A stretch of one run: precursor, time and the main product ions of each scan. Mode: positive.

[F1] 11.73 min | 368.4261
# >50%
368.4281
# 10-50%
324.3268
# <10%
228.0772 / 111.1197 / 362.8857 / 236.9095

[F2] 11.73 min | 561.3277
# >50%
561.3273 / 559.3846
# 10-50%
559.5219 / 182.1146 / 157.0918 / 239.1761 / 559.4554 / 395.6579 / 309.3284
# <10%
282.2806 / 523.0217 / 460.4900 / 515.3173 / 515.3959

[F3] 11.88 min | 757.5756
# >50%
757.5690
# 10-50%
167.9781 / 646.4440 / 216.9221 / 190.2108 / 175.0379 / 481.2993 / 226.9572 / 164.0084 / 288.7507 / 467.3199 / 218.9214 / 456.9482 / 248.7926

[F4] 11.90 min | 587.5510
# >50%
587.5522
# 10-50%
530.3840 / 474.3160 / 176.0671 / 567.3652 / 475.3118 / 158.9668 / 282.1645 / 585.3812 / 286.8120 / 282.2780 / 585.5302 / 174.0588 / 107.9638

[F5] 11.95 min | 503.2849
# >50%
503.2876
# 10-50%
87.0471 / 457.2824 / 162.0536 / 501.3699 / 163.0015 / 285.8152 / 382.7902 / 195.9948 / 433.0143 / 172.1099 / 184.8931 / 280.9727 / 175.0316

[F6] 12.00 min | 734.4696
# >50%
734.4733 / 226.9531
# 10-50%
597.4733 / 695.4976 / 695.4622 / 430.9185 / 575.5049 / 731.5267 / 223.2150 / 362.9296 / 164.0154 / 464.9271 / 242.9593 / 233.9075

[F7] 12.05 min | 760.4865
# >50%
760.4818 / 757.5699
# 10-50%
758.0061 / 413.1996 / 516.3844 / 341.2192 / 255.1494 / 441.2324 / 380.2452 / 418.9714 / 226.9513 / 756.4641 / 294.9395 / 497.2798

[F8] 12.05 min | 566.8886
# >50%
226.9512
# 10-50%
158.9628 / 362.9243 / 227.9560 / 190.9213 / 561.5376 / 175.0434 / 327.3302 / 311.3159 / 364.9773 / 564.4857 / 431.9407 / 283.0881 / 90.9776

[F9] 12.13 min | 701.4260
# >50%
701.4291 / 226.9501
# 10-50%
645.3594 / 698.9535 / 362.9276 / 87.9764 / 360.0339 / 175.0370 / 519.2655 / 411.0659 / 661.4509 / 499.9916 / 87.0485 / 699.4540

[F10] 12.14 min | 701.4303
# >50%
701.4284
# 10-50%
362.9270 / 226.9518 / 698.4471 / 645.3839 / 132.9945 / 310.1000 / 232.0592 / 563.5089 / 295.2298 / 342.7705 / 294.9327 / 523.9058 / 90.9794

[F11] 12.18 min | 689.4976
# >50%
689.4952
# 10-50%
549.4869 / 551.5049 / 577.3765 / 550.4869 / 226.9525 / 376.8272 / 79.0564 / 254.2459
# <10%
110.1076 / 288.1991 / 194.0125 / 218.9199 / 237.2226

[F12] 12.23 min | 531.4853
# >50%
531.4871
# 10-50%
158.9649 / 226.9502 / 90.9757
# <10%
381.3275 / 186.9121 / 90.9946 / 176.0668 / 65.0553 / 159.9769 / 175.0529 / 228.8633 / 330.1292 / 529.3062

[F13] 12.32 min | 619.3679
# >50%
619.3693
# 10-50%
226.9536 / 573.3563 / 162.0540 / 617.5327 / 158.9656 / 515.3195 / 615.5754 / 269.3032 / 362.9431 / 219.0618 / 290.9559 / 176.0693 / 593.7768

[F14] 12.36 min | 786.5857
# >50%
786.5845
# 10-50%
226.9525 / 784.5750 / 311.0094 / 203.0451 / 784.9622 / 203.1500 / 273.1765 / 342.1279 / 443.2320 / 123.0474 / 304.9763 / 494.3112 / 743.0034

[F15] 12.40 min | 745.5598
# >50%
745.5583
# 10-50%
633.4326 / 216.9248 / 164.0102 / 702.4234 / 117.0945 / 280.1964 / 165.0256 / 277.9581 / 181.1952 / 146.0025 / 214.8193 / 337.8976 / 408.2550

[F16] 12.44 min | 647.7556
# >50%
647.7559 / 226.9545
# 10-50%
645.4709 / 186.1231 / 233.1761 / 511.2517 / 216.9199 / 336.9216 / 116.0467 / 173.2140 / 90.9775 / 242.2804 / 316.2104 / 410.2645

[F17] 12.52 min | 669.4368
# >50%
669.4391
# 10-50%
226.9513 / 149.0737 / 651.7741 / 667.4916 / 169.0509 / 617.3939 / 157.1211 / 158.9651 / 185.1337 / 277.1728 / 407.0744 / 256.9088 / 312.0289

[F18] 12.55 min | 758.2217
# >50%
299.0626
# 10-50%
239.0920 / 745.5544 / 359.0305 / 756.4781 / 300.0612 / 691.5090 / 225.0449 / 226.9504 / 415.0348 / 430.0918 / 216.9237 / 167.9834 / 504.1032

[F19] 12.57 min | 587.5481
# >50%
587.5485
# 10-50%
216.9187 / 226.9546 / 403.2652 / 585.4520 / 90.9777 / 158.9640 / 120.9875 / 120.0012 / 175.0427 / 80.9499 / 132.9892 / 371.2444 / 585.3990

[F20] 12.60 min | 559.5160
# >50%
559.5123
# 10-50%
226.9528 / 516.3239 / 218.9170 / 515.3094 / 162.0495 / 288.0023 / 525.8457 / 90.9766 / 532.3755 / 159.9642
# <10%
135.0046 / 299.0916 / 310.9826

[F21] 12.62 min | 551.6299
# >50%
551.6282
# 10-50%
176.0700 / 111.1231 / 199.1369 / 216.9205 / 278.9953 / 413.1033 / 177.0783 / 80.9460 / 200.1706 / 386.2531 / 62.9891 / 134.9975 / 327.1913

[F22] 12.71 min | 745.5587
# >50%
745.5599
# 10-50%
633.4409 / 634.4365 / 741.5418 / 403.7692 / 699.4822 / 378.9918 / 218.9209 / 191.1354 / 635.4623 / 476.9295 / 261.0362 / 678.4493 / 174.0425

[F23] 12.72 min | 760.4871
# >50%
760.4887
# 10-50%
488.8787 / 505.1083 / 218.9357 / 257.1612 / 420.8720 / 681.1964 / 537.4033 / 231.1858 / 429.1581 / 718.0634 / 157.1215 / 178.1233 / 423.2607

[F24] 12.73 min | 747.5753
# >50%
747.5740 / 745.5608
# 10-50%
635.4526 / 480.9842 / 218.9209 / 633.4316 / 599.5223
# <10%
144.0253 / 634.4440 / 186.1255 / 176.0730 / 412.9321 / 440.9586 / 90.9722

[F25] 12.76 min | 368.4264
# >50%
368.4264
# 10-50%
163.0017
# <10%
176.0628 / 203.0741 / 324.3210 / 162.0486 / 57.9225 / 128.0706 / 147.0063 / 75.0832 / 184.8885 / 324.3666 / 183.2030 / 213.1160

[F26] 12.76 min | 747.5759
# >50%
747.5784
# 10-50%
745.5610 / 158.9662 / 404.3615 / 133.0906
# <10%
362.9278 / 379.0313 / 609.9901 / 635.4642 / 636.4383 / 256.9195 / 604.5182 / 321.0490 / 195.0084

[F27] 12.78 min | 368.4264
# >50%
368.4259
# 10-50%
90.9835 / 324.3271
# <10%
127.0151 / 184.1667 / 286.0536 / 325.3762 / 254.1352 / 227.1352 / 365.7690 / 140.9925 / 316.2576

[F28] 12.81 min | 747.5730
# >50%
747.5714
# 10-50%
745.5549 / 523.3123
# <10%
538.4080 / 411.0060 / 223.0840 / 537.3978 / 338.9683 / 95.0843 / 621.0092 / 308.0137 / 372.2174 / 639.8007 / 669.9042

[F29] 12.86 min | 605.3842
# >50%
537.3964 / 603.4097
# 10-50%
538.4012 / 539.3961 / 174.0635 / 601.5442 / 515.4700 / 473.3028 / 603.5193 / 537.2744 / 371.1534 / 184.9750 / 495.0280 / 349.1986

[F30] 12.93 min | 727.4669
# >50%
685.4361 / 686.4368
# 10-50%
687.4406
# <10%
689.4324 / 688.4552 / 727.4723 / 687.5096 / 686.3610 / 215.1687 / 216.9187 / 226.9587 / 685.5690 / 725.1583 / 591.4872

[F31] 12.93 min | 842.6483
# >50%
842.6548
# 10-50%
537.3958 / 226.9484 / 392.9484 / 276.1444 / 574.9202 / 840.6393 / 447.9015 / 775.5151 / 272.9395 / 332.9928 / 382.9173 / 760.4812 / 178.1232

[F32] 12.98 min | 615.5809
# >50%
615.5795
# 10-50%
176.0634 / 230.9797 / 90.9802 / 613.3649 / 87.0413 / 312.0359 / 579.9936 / 151.9392 / 258.0060 / 135.0049 / 311.0219 / 487.3303 / 244.9499

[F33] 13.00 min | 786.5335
# >50%
124.0876
# 10-50%
125.0855 / 122.1000
# <10%
607.3890 / 120.0927 / 95.0729 / 312.0607 / 349.0827 / 379.2543 / 203.1554 / 242.9254 / 320.8661 / 425.0941 / 130.1689

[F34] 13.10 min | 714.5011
# >50%
575.4995 / 577.5155 / 164.0101
# 10-50%
576.5022 / 120.9670 / 714.4962 / 551.5057 / 669.4434 / 712.4866 / 571.4665 / 578.5134 / 609.3976 / 552.3408 / 265.2513

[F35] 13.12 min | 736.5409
# >50%
164.0095
# 10-50%
120.9668 / 734.4703 / 695.4579 / 577.5199 / 597.4879 / 575.5067 / 599.4974 / 697.4781 / 226.9591 / 415.2081 / 158.9635 / 598.4907 / 219.2085

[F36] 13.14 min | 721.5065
# >50%
685.4359 / 577.5195
# 10-50%
578.5222 / 576.5059
# <10%
265.2521 / 579.5281 / 577.5781 / 239.2366 / 340.2900 / 124.1279 / 226.9523 / 282.2707 / 163.1559 / 312.0387

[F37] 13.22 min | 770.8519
# >50%
226.9529
# 10-50%
362.9260 / 158.9637 / 430.9137
# <10%
90.9769 / 228.9609 / 767.4730 / 498.8989 / 768.4919 / 180.0674 / 142.0705 / 195.0027 / 110.0823 / 224.8543

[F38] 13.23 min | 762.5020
# >50%
762.5042 / 760.4903 / 226.9523
# 10-50%
352.8987 / 420.8842 / 184.0731 / 354.8936 / 185.9939 / 158.9655 / 362.9254 / 120.9703 / 90.9809 / 301.9672 / 188.1596

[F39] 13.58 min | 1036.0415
# >50%
943.9874
# 10-50%
115.0367 / 944.9971 / 177.0340 / 783.4131 / 809.3187 / 136.1390 / 855.2053 / 292.9869 / 676.3415 / 378.8746 / 403.0334 / 115.0870 / 306.9578

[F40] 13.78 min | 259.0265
# >50%
131.0015
# 10-50%
112.9917 / 149.0144 / 167.0230 / 86.9773 / 83.9862 / 84.9362 / 116.9905 / 119.0037 / 166.9742 / 150.0632 / 174.0133 / 137.0709 / 135.0258

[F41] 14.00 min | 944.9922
# >50%
945.0031 / 115.0363 / 754.5342 / 714.6935 / 80.9534 / 231.9990
# 10-50%
776.9058 / 713.1478 / 424.0779 / 519.4208 / 708.7748 / 780.3005 / 405.7559 / 755.8781

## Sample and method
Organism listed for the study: Homo sapiens
Mass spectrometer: maXis
Preparation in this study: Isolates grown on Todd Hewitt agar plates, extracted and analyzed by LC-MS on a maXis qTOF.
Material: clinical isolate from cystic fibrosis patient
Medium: Todd Hewitt agar
Dataset: CF Strains Todd Hewitt Agar
Repository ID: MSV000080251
